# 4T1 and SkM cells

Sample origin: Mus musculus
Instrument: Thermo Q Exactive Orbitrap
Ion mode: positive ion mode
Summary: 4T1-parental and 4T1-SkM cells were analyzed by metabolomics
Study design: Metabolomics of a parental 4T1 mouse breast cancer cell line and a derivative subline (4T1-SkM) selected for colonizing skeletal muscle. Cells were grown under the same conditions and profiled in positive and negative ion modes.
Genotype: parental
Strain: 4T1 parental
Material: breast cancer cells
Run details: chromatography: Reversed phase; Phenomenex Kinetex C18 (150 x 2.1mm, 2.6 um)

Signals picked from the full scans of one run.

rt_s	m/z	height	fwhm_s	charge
39	540.701	9.0e4	3	-
39	696.588	8.4e4	2	-
39	300.815	8.0e4	2	-
39	600.657	6.5e4	2	-
40	630.596	4.4e5	2	-
40	552.605	4.3e5	1	-
40	504.629	4.3e5	2	-
40	666.525	4.3e5	1	-
40	632.593	4.2e5	2	-
40	436.687	4.1e5	2	-
40	610.563	4.0e5	1	-
40	494.646	4.0e5	2	-
40	320.818	3.9e5	3	-
40	450.664	3.8e5	1	-
40	284.841	3.8e5	3	-
40	662.530	3.7e5	1	-
40	354.780	3.7e5	2	-
40	780.445	3.7e5	1	-
40	688.555	3.6e5	2	-
40	356.777	3.6e5	2	-
40	518.672	3.4e5	2	-
40	692.550	3.3e5	2	-
40	472.693	3.3e5	2	-
40	564.584	3.3e5	1	-
40	576.631	3.2e5	2	-
40	444.673	3.2e5	1	-
40	143.988	3.1e5	2	-
40	508.623	3.1e5	1	-
40	392.706	2.9e5	2	-
40	566.581	2.9e5	1	-
40	562.587	2.9e5	1	-
40	378.729	2.8e5	1	-
40	570.640	2.8e5	2	-
40	544.616	2.8e5	1	-
40	460.713	2.7e5	2	-
40	179.933	2.6e5	2	-
40	532.649	2.6e5	2	-
40	123.972	2.6e5	2	-
40	784.439	2.6e5	1	-
40	530.652	2.5e5	2	-
40	634.590	2.5e5	1	-
40	474.691	2.4e5	2	-
40	175.119	2.4e5	2	-
40	610.610	2.4e5	2	-
40	156.878	2.3e5	2	-
40	724.482	2.3e5	1	-
40	612.606	2.3e5	2	-
40	470.696	2.1e5	2	-
40	202.856	2.1e5	2	-
40	320.770	2.1e5	1	-
40	450.711	2.1e5	2	-
40	672.561	1.9e5	1	-
40	169.986	1.9e5	3	-
40	416.732	1.8e5	2	-
40	181.930	1.7e5	1	-
40	588.611	1.6e5	2	-
40	706.525	1.6e5	1	-
40	694.547	1.6e5	1	-
40	670.565	1.5e5	1	-
40	264.014	1.5e5	1	-
40	708.523	1.3e5	1	-
40	528.655	1.3e5	1	-
40	182.902	1.3e5	5	-
40	646.571	1.1e5	1	-
40	145.985	1.1e5	1	-
40	191.040	9.4e4	3	-
40	100.917	9.0e4	2	-
40	656.619	8.3e4	2	-
40	492.696	2.5e5	2	-
40	668.522	2.5e5	1	-
40	550.654	2.5e5	2	-
40	552.651	2.5e5	1	-
40	494.693	2.2e5	2	-
40	147.076	2.1e5	2	-
40	452.709	1.4e5	2	-
40	120.065	1.3e5	2	-
40	263.915	5.1e4	2	-
40	205.068	3.4e5	3	-
40	576.678	3.0e5	3	-
40	203.052	2.9e5	3	-
40	262.859	2.5e5	4	-
40	574.681	1.9e5	3	-
40	636.634	1.1e5	2	-
40	692.595	1.1e5	2	-
40	462.758	8.6e4	3	-
40	752.551	7.1e4	1	-
41	518.720	4.3e5	3	-
41	438.779	4.3e5	5	-
41	130.050	4.3e5	3	-
41	496.738	3.7e5	3	-
41	202.904	3.4e5	6	-
41	192.024	3.4e5	3	-
41	402.803	3.2e5	5	-
41	458.764	2.9e5	3	-
41	516.723	2.8e5	3	-
41	494.741	2.6e5	5	-
41	460.761	2.5e5	5	-
41	578.723	2.0e5	4	-
41	520.717	1.8e5	3	-
41	578.676	1.8e5	2	-
41	498.734	1.8e5	3	-
41	214.006	1.7e5	2	-
41	170.042	1.7e5	3	-
41	634.637	1.6e5	2	-
41	632.639	9.9e4	1	-
41	534.693	9.4e4	2	-
41	592.652	9.3e4	1	-
41	696.636	8.0e4	2	-
41	416.780	7.6e4	5	-
41	424.784	6.6e4	3	-
41	476.735	6.5e4	2	-
41	249.983	6.2e4	1	-
41	590.655	5.8e4	2	-
41	694.640	5.2e4	3	-
41	754.595	4.6e4	2	-
41	288.859	4.5e4	4	-
41	124.039	4.5e4	2	-
41	344.844	4.1e5	5	-
41	380.821	3.5e5	5	-
41	148.114	3.2e5	2	-
41	358.821	1.8e5	4	-
41	520.764	1.7e5	4	-
41	580.720	1.6e5	4	-
41	126.022	1.5e5	2	-
41	636.681	1.1e5	3	-
41	522.761	9.7e4	4	-
41	311.983	9.4e4	2	-
41	147.118	7.6e4	2	-
41	333.965	7.4e4	2	-
41	640.677	6.7e4	4	-
41	698.634	6.2e4	2	-
41	290.001	5.9e4	2	-
41	638.679	1.4e5	3	-
41	102.066	6.3e4	6	-
41	129.066	5.7e4	4	-
41	596.693	5.2e4	3	-
41	133.074	4.9e4	2	-
41	542.746	4.8e4	3	-
41	484.787	4.3e4	3	-
41	183.086	3.5e4	1	-
42	498.782	3.4e5	4	-
42	560.783	3.3e5	3	-
42	462.806	2.4e5	4	-
42	500.779	2.2e5	4	-
42	640.723	1.9e5	3	-
42	524.806	1.8e5	3	-
42	556.741	1.8e5	4	-
42	442.820	1.6e5	3	-
42	194.096	1.5e5	5	-
42	702.723	1.3e5	3	-
42	618.741	1.3e5	2	-
42	300.862	1.3e5	4	-
42	264.911	1.2e5	4	-
42	582.765	1.2e5	3	-
42	642.721	1.2e5	3	-
42	420.821	1.2e5	3	-
42	562.780	1.1e5	2	-
42	164.092	1.0e5	2	-
42	764.724	9.8e4	2	-
42	680.742	9.5e4	2	-
42	518.798	9.5e4	2	-
42	662.705	9.2e4	3	-
42	112.062	8.4e4	2	-
42	664.703	7.4e4	3	-
42	560.736	7.1e4	3	-
42	376.858	7.0e4	2	-
42	384.870	6.6e4	3	-
42	418.777	6.5e4	3	-
42	620.739	6.2e4	3	-
42	676.796	6.0e4	1	-
42	576.757	5.6e4	2	-
42	478.780	5.4e4	3	-
42	594.696	4.4e4	3	-
42	704.720	4.4e4	2	-
42	656.697	4.1e4	3	-
42	426.829	3.8e4	3	-
42	584.761	3.4e4	3	-
42	884.681	3.2e4	1	-
42	458.860	3.2e5	2	-
42	622.783	3.0e5	2	-
42	600.801	2.8e5	2	-
42	398.839	2.6e5	3	-
42	336.839	2.3e5	4	-
42	244.896	2.2e5	4	-
42	436.878	1.7e5	2	-
42	558.738	1.6e5	4	-
42	144.952	1.5e5	7	-
42	578.819	1.5e5	2	-
42	73.065	1.5e5	23	-
42	256.899	1.2e5	3	-
42	742.742	1.1e5	2	-
42	644.765	9.9e4	2	-
42	346.041	9.9e4	3	-
42	338.836	9.6e4	4	-
42	556.837	9.1e4	2	-
42	724.705	8.9e4	3	-
42	464.802	8.7e4	3	-
42	720.760	8.6e4	2	-
42	456.798	8.2e4	2	-
42	218.943	7.5e4	2	-
